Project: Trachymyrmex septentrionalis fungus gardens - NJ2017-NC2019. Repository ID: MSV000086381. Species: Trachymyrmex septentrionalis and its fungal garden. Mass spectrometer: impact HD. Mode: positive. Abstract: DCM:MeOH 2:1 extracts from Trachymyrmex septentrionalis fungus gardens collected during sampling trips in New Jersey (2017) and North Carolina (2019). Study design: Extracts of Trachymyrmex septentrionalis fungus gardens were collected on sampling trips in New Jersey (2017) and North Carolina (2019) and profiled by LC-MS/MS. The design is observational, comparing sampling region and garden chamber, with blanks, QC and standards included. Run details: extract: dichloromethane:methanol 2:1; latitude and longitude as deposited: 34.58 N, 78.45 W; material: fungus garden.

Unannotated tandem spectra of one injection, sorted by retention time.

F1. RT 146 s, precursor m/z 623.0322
623.032; 1000 | 558.016; 251
541.007; 92 | 540.004; 823
477.986; 336 | 475.989; 188
457.978; 58 | 455.983; 174
415.966; 111 | 413.970; 127
393.963; 201 | 353.946; 42
351.950; 89 | 333.938; 38
331.943; 106 | 291.925; 40
290.913; 38 | 289.930; 62

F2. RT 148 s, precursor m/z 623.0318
623.032; 1000 | 558.014; 297
541.006; 102 | 540.003; 912
477.985; 404 | 475.989; 216
457.977; 64 | 455.983; 182
415.965; 140 | 413.970; 146
393.964; 218 | 373.955; 44
353.945; 49 | 351.951; 78
331.943; 126 | 290.914; 48
289.929; 67 | 269.921; 54

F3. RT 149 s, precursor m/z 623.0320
623.032; 1000 | 558.015; 264
541.006; 99 | 540.004; 906
477.985; 346 | 475.989; 199
457.977; 58 | 455.982; 186
415.967; 131 | 413.970; 149
393.963; 227 | 373.957; 46
353.945; 41 | 351.949; 72
331.942; 113 | 311.937; 44
289.929; 70 | 269.922; 45

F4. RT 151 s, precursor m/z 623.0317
623.031; 1000 | 558.015; 273
541.006; 104 | 540.004; 923
477.985; 360 | 475.990; 209
457.978; 54 | 455.982; 181
415.965; 150 | 413.970; 141
395.959; 41 | 393.963; 218
373.956; 40 | 351.950; 83
331.943; 114 | 289.930; 67
269.922; 41 | 125.962; 40

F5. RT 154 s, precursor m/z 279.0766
279.077; 136 | 213.094; 158
205.026; 32 | 204.023; 533
186.011; 241 | 155.986; 475
125.059; 60 | 125.042; 36
124.057; 1000 | 123.048; 33
122.042; 128 | 109.016; 41
108.012; 618 | 95.026; 42
93.019; 35 | 92.015; 230

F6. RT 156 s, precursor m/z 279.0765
279.076; 110 | 213.094; 201
205.025; 32 | 204.023; 512
186.011; 273 | 155.985; 439
125.060; 56 | 125.042; 32
124.057; 1000 | 123.048; 32
122.041; 87 | 110.028; 42
108.012; 668 | 95.026; 63
92.014; 274

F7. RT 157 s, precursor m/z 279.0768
279.076; 109 | 214.096; 30
213.093; 215 | 205.024; 39
204.023; 578 | 186.011; 267
155.986; 447 | 125.060; 63
124.057; 1000 | 122.042; 87
110.028; 52 | 109.017; 40
108.012; 598 | 95.026; 57
92.015; 241

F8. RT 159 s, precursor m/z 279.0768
279.076; 70 | 213.094; 208
204.023; 451 | 186.011; 228
155.986; 335 | 125.059; 67
124.057; 1000 | 122.041; 95
120.052; 48 | 110.029; 47
109.016; 47 | 108.012; 561
95.026; 61 | 92.015; 291
64.998; 41

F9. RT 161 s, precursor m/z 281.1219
281.120; 410 | 279.074; 75
262.163; 72 | 213.092; 121
204.024; 417 | 186.011; 100
171.094; 73 | 163.086; 70
159.056; 66 | 155.985; 336
124.058; 663 | 123.050; 150
121.052; 121 | 120.051; 1000
117.042; 77 | 108.012; 438
103.022; 112 | 92.015; 192

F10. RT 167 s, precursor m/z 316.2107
300.144; 44 | 229.036; 52
187.088; 51 | 185.111; 41
173.110; 43 | 173.071; 42
163.053; 60 | 158.107; 108
157.108; 451 | 140.007; 45
135.050; 48 | 133.034; 60
132.075; 98 | 130.056; 47
105.036; 67 | 102.059; 45
91.020; 40 | 86.060; 1000

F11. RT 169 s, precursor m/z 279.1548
263.004; 179 | 219.009; 48
203.984; 54 | 202.032; 37
155.984; 33 | 132.073; 32
124.057; 37 | 121.054; 49
120.051; 1000 | 108.012; 35
103.022; 115 | 86.062; 70

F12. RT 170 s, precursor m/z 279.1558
263.004; 103 | 219.012; 54
204.022; 60 | 175.052; 65
173.074; 69 | 173.030; 64
166.063; 61 | 145.036; 70
142.052; 74 | 133.070; 55
129.041; 95 | 121.054; 61
120.051; 1000 | 119.055; 49
108.011; 75 | 103.021; 100
91.020; 55 | 86.060; 127

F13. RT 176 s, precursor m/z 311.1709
311.171; 1000 | 309.157; 125
309.118; 62 | 293.169; 86
273.025; 53 | 259.065; 60
231.081; 53 | 207.117; 63
205.074; 83 | 181.988; 51
163.088; 59 | 157.041; 87
149.068; 51 | 120.051; 285
109.069; 66 | 109.030; 51
105.038; 88 | 91.020; 112

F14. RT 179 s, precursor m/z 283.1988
205.054; 52 | 189.106; 81
171.057; 56 | 152.035; 64
148.010; 52 | 147.090; 109
135.052; 88 | 133.037; 96
129.042; 54 | 121.069; 49
119.053; 83 | 112.055; 316
107.053; 56 | 105.038; 86
91.020; 53 | 71.030; 52
70.026; 1000

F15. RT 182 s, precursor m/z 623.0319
623.032; 1000 | 558.013; 280
541.006; 95 | 540.004; 857
477.985; 354 | 475.989; 204
457.979; 64 | 455.982; 180
415.966; 116 | 413.969; 120
395.960; 45 | 393.962; 213
353.948; 42 | 351.950; 67
331.942; 108 | 289.929; 69
287.934; 44 | 269.921; 39

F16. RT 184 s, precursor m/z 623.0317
623.032; 1000 | 558.015; 287
541.006; 100 | 540.003; 864
477.985; 334 | 475.990; 181
457.979; 56 | 455.982; 168
415.965; 129 | 413.970; 138
393.962; 192 | 373.956; 38
353.946; 55 | 351.951; 71
333.938; 37 | 331.942; 108
289.929; 52 | 287.933; 39

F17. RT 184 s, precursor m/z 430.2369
430.237; 109 | 242.122; 42
217.107; 134 | 216.104; 1000
176.067; 51 | 159.040; 349
123.087; 160 | 115.008; 117
102.058; 75 | 99.011; 72
81.033; 47

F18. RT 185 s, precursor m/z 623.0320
623.032; 1000 | 558.016; 295
541.006; 107 | 540.004; 966
477.985; 367 | 475.989; 212
457.979; 60 | 455.982; 194
415.966; 126 | 413.971; 150
393.963; 225 | 373.956; 59
353.943; 43 | 351.950; 77
333.937; 44 | 331.944; 124
289.930; 66 | 287.935; 42

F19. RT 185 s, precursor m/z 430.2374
430.241; 72 | 242.123; 70
217.107; 133 | 216.104; 1000
176.067; 39 | 160.044; 48
159.039; 288 | 123.088; 179
120.051; 35 | 115.008; 112
102.059; 101 | 99.011; 64
81.035; 38

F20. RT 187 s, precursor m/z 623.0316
623.032; 1000 | 558.015; 306
541.007; 108 | 540.004; 984
477.985; 367 | 475.988; 217
457.977; 54 | 455.982; 188
415.966; 123 | 413.970; 145
393.962; 224 | 351.950; 78
331.942; 128 | 291.926; 39
290.914; 43 | 289.930; 82
287.934; 41 | 269.922; 41

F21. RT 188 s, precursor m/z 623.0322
623.032; 1000 | 558.016; 292
541.006; 101 | 540.004; 912
477.985; 341 | 475.990; 222
457.978; 64 | 455.981; 178
415.966; 131 | 413.971; 119
393.963; 204 | 353.945; 44
351.950; 87 | 331.943; 103
290.913; 57 | 289.929; 64
287.933; 40 | 125.962; 43

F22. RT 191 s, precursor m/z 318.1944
318.194; 131 | 301.185; 286
300.183; 1000 | 269.098; 52
254.175; 204 | 229.103; 52
215.087; 51 | 212.125; 88
200.107; 61 | 196.102; 55
175.086; 64 | 173.070; 54
169.078; 55 | 159.090; 100
159.056; 54 | 145.071; 77
131.057; 70 | 119.054; 53

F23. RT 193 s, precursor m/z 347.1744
329.161; 171 | 311.151; 500
284.161; 237 | 283.155; 1000
283.118; 180 | 265.143; 676
237.109; 192 | 235.095; 174
225.108; 245 | 223.092; 220
221.114; 144 | 203.086; 220
181.076; 136 | 159.055; 445
133.036; 146 | 121.070; 145
119.056; 174 | 105.038; 250

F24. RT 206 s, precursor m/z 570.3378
570.341; 80 | 568.318; 97
568.276; 61 | 567.308; 115
553.323; 53 | 552.330; 110
534.316; 87 | 529.271; 54
452.229; 42 | 412.205; 61
360.157; 51 | 275.071; 47
216.106; 81 | 184.051; 1000
159.041; 54 | 124.969; 43
104.074; 181 | 98.950; 45

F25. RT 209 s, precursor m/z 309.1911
309.190; 511 | 293.216; 222
292.213; 1000 | 290.198; 97
264.217; 90 | 261.131; 73
179.081; 81 | 150.100; 79
147.088; 76 | 139.102; 64
138.100; 146 | 135.088; 81
121.072; 105 | 119.055; 75
109.032; 92 | 107.052; 81
95.052; 65 | 91.017; 75

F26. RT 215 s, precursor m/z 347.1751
329.164; 195 | 283.156; 130
265.145; 100 | 227.088; 318
219.083; 113 | 213.072; 202
202.074; 156 | 201.070; 1000
187.089; 104 | 185.074; 74
173.072; 94 | 171.057; 94
169.078; 93 | 161.071; 59
161.035; 255 | 159.056; 290
145.075; 117 | 107.053; 46

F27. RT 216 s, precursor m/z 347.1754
329.163; 219 | 283.155; 92
265.143; 92 | 227.089; 308
219.083; 109 | 213.071; 150
202.074; 109 | 201.070; 1000
187.089; 123 | 185.074; 110
173.073; 90 | 171.057; 104
169.077; 83 | 161.071; 67
161.035; 329 | 160.059; 55
159.056; 309 | 145.075; 146

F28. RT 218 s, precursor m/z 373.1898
373.188; 1000 | 371.175; 62
355.179; 36 | 269.174; 42
191.079; 42 | 173.107; 62
163.047; 43 | 153.067; 45
149.107; 42 | 143.059; 37
135.088; 47 | 125.031; 71
123.087; 50 | 119.056; 62
109.071; 62 | 107.056; 38
105.039; 39 | 95.050; 37

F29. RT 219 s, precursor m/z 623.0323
623.032; 1000 | 558.015; 311
541.005; 104 | 540.004; 850
477.985; 377 | 475.989; 217
457.977; 63 | 455.982; 190
415.966; 117 | 413.970; 134
395.959; 47 | 393.962; 216
373.956; 46 | 351.950; 85
331.943; 116 | 290.913; 49
289.930; 75 | 269.922; 45

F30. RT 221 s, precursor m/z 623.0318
623.031; 1000 | 558.015; 298
541.006; 102 | 540.003; 892
477.985; 354 | 475.989; 199
457.980; 61 | 455.982; 198
415.966; 124 | 413.969; 140
395.960; 41 | 393.963; 211
353.945; 47 | 351.950; 73
331.942; 107 | 289.930; 55
287.935; 43 | 269.921; 43
